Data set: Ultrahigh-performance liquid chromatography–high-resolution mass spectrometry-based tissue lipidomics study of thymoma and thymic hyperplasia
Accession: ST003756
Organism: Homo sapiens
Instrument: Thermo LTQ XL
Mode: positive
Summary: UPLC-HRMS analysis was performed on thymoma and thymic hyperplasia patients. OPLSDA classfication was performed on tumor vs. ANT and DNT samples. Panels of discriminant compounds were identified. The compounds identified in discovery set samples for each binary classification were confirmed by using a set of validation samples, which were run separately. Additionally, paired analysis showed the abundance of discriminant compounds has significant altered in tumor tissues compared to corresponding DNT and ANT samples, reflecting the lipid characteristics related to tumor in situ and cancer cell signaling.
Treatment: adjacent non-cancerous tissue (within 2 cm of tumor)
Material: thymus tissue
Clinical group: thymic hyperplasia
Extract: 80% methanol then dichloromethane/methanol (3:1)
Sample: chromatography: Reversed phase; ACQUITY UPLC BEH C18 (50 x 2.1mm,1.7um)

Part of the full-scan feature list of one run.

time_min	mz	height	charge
9.33	520.332	2.1e3	-
9.33	392.294	1.9e3	-
9.33	272.259	1.9e3	-
9.35	200.089	4.9e3	-
9.35	429.441	3.8e3	-
9.35	618.391	2.0e3	-
9.35	137.107	1.8e3	-
9.35	274.257	1.8e3	-
9.35	204.123	1.4e3	-
9.37	385.342	4.3e3	-
9.37	319.304	1.9e3	-
9.37	458.402	1.8e3	-
9.37	144.982	1.8e3	-
9.37	179.064	1.7e3	-
9.37	224.957	1.5e3	-
9.39	156.138	2.6e3	-
9.39	416.374	1.9e3	-
9.39	243.989	1.5e3	-
9.41	428.392	3.2e3	-
9.41	526.395	1.8e3	-
9.41	124.058	1.7e3	-
9.41	225.197	1.6e3	-
9.41	318.944	1.5e3	-
9.42	966.234	2.3e3	-
9.42	388.253	2.0e3	-
9.42	128.082	1.8e3	-
9.42	210.197	1.8e3	-
9.44	384.336	7.2e3	-
9.44	232.050	2.7e3	-
9.44	384.384	2.2e3	-
9.44	163.133	1.6e3	-
9.44	429.239	1.4e3	-
9.44	150.112	1.4e3	-
9.46	209.097	2.8e3	-
9.46	132.113	2.7e3	-
9.46	432.279	1.8e3	-
9.46	171.070	1.6e3	-
9.46	287.961	1.6e3	-
9.46	860.905	1.4e3	-
9.48	384.325	4.3e3	-
9.48	339.334	2.7e3	-
9.48	362.327	2.1e3	-
9.48	471.451	2.0e3	-
9.48	142.050	1.7e3	-
9.48	354.337	1.5e3	-
9.50	161.071	4.4e3	-
9.50	791.561	1.4e3	-
9.51	425.373	1.5e3	-
9.51	202.107	1.5e3	-
9.51	389.397	1.4e3	-
9.51	160.133	1.4e3	-
9.51	471.379	1.4e3	-
9.53	356.940	2.1e3	-
9.53	128.107	1.6e3	-
9.53	370.295	1.5e3	-
9.53	564.359	1.4e3	-
9.55	338.321	3.3e3	-
9.55	371.316	1.4e3	-
9.57	338.326	3.3e3	-
9.59	966.209	2.4e3	-
9.59	384.376	2.3e3	-
9.59	684.201	1.9e3	-
9.59	298.347	1.9e3	-
9.59	145.018	1.7e3	-
9.59	272.259	1.5e3	-
9.59	237.097	1.4e3	-
9.61	161.071	3.0e3	-
9.61	384.401	1.9e3	-
9.61	384.314	1.9e3	-
9.62	132.065	2.0e3	-
9.62	132.113	2.0e3	-
9.62	444.423	1.8e3	-
9.64	216.160	2.2e3	-
9.64	618.375	1.8e3	-
9.64	185.173	1.6e3	-
9.64	139.058	1.6e3	-
9.66	112.095	2.2e3	-
9.66	432.414	1.7e3	-
9.66	198.141	1.6e3	-
9.66	476.306	1.5e3	-
9.66	188.128	1.5e3	-
9.68	198.224	6.9e3	-
9.68	385.343	3.5e3	-
9.68	146.118	2.3e3	-
9.68	116.126	1.8e3	-
9.68	197.027	1.7e3	-
9.68	339.337	1.6e3	-
9.68	336.311	1.5e3	-
9.68	326.378	1.5e3	-
9.70	231.971	4.4e3	-
9.70	296.259	2.1e3	-
9.70	159.113	2.1e3	-
9.70	110.008	2.0e3	-
9.70	158.097	2.0e3	-
9.70	235.181	2.0e3	-
9.70	197.129	1.4e3	-
9.71	429.384	3.5e3	-
9.71	152.071	2.8e3	-
9.71	548.408	2.3e3	-
9.71	352.321	1.7e3	-
9.71	239.148	1.7e3	-
9.73	429.423	6.7e3	1
9.73	224.957	2.2e3	-
9.73	504.382	2.0e3	-
9.73	114.110	1.8e3	-
9.73	147.055	1.7e3	-
9.73	384.386	1.7e3	-
9.73	104.115	1.5e3	-
9.75	200.091	4.3e3	-
9.75	319.304	2.5e3	-
9.75	144.081	2.1e3	-
9.75	179.064	1.5e3	-
9.75	103.124	1.4e3	-
9.77	494.564	1.7e3	-
9.79	152.947	2.6e3	-
9.79	429.444	2.4e3	-
9.79	265.144	2.3e3	-
9.79	137.071	2.0e3	-
9.79	373.342	1.6e3	-
9.79	288.254	1.6e3	-
9.79	142.086	1.4e3	-
9.81	283.283	3.9e3	-
9.81	430.395	2.0e3	-
9.82	198.220	6.1e3	-
9.82	144.065	1.9e3	-
9.82	191.023	1.8e3	-
9.82	257.110	1.4e3	-
9.84	384.378	2.3e3	-
9.84	526.394	2.0e3	-
9.84	461.272	1.8e3	-
9.86	423.310	2.0e3	-
9.86	494.430	1.5e3	-
9.86	357.355	1.5e3	-
9.88	221.060	4.7e3	-
9.88	237.112	3.9e3	-
9.88	143.154	2.6e3	-
9.88	116.126	1.8e3	-
9.88	498.462	1.7e3	-
9.88	127.123	1.5e3	-
9.88	237.087	1.4e3	-
9.90	966.227	3.2e3	-
9.90	383.335	2.7e3	-
9.90	432.237	2.3e3	-
9.90	618.387	2.0e3	-
9.90	328.285	2.0e3	-
9.90	145.108	1.8e3	-
9.90	438.347	1.7e3	-
9.90	315.505	1.6e3	-
9.90	530.346	1.5e3	-
9.91	384.366	4.9e3	-
9.91	186.149	2.4e3	-
9.93	160.181	2.3e3	-
9.95	235.181	2.2e3	-
9.95	301.126	2.1e3	-
9.95	204.123	1.9e3	-
9.95	198.141	1.5e3	-
9.95	137.071	1.4e3	-
9.97	200.088	5.3e3	-
9.97	431.419	2.1e3	-
9.97	139.086	1.8e3	-
9.97	471.379	1.6e3	-
9.97	258.171	1.6e3	-
9.97	150.112	1.5e3	-
9.97	326.269	1.4e3	-
9.99	338.329	4.9e3	-
9.99	384.383	2.0e3	-
9.99	142.050	2.0e3	-
9.99	160.133	1.4e3	-
10.01	100.075	3.7e3	-
10.01	104.115	1.4e3	-
10.02	161.071	3.6e3	-
10.02	846.221	2.7e3	-
10.02	144.065	1.7e3	-
10.02	274.257	1.7e3	-
10.02	388.253	1.7e3	-
10.04	362.326	1.9e3	-
10.06	196.155	3.6e3	-
10.06	330.264	2.4e3	-
10.06	339.328	2.0e3	-
10.06	270.316	1.8e3	-
10.06	241.552	1.6e3	-
10.08	385.342	4.2e3	-
10.08	295.004	2.2e3	-
10.08	334.909	2.1e3	-
10.08	768.693	1.7e3	-
10.08	792.867	1.4e3	-
10.10	339.332	2.5e3	-
10.10	318.943	2.1e3	-
10.10	127.086	2.0e3	-
10.10	384.316	1.7e3	-
10.10	128.107	1.6e3	-
10.11	102.122	2.2e3	-
10.11	326.378	1.7e3	-
10.11	592.434	1.5e3	-
10.13	618.368	1.6e3	-
10.13	494.565	1.6e3	-
10.13	432.414	1.5e3	-
10.15	966.197	2.4e3	-
10.15	144.982	2.1e3	-
10.15	137.107	1.7e3	-
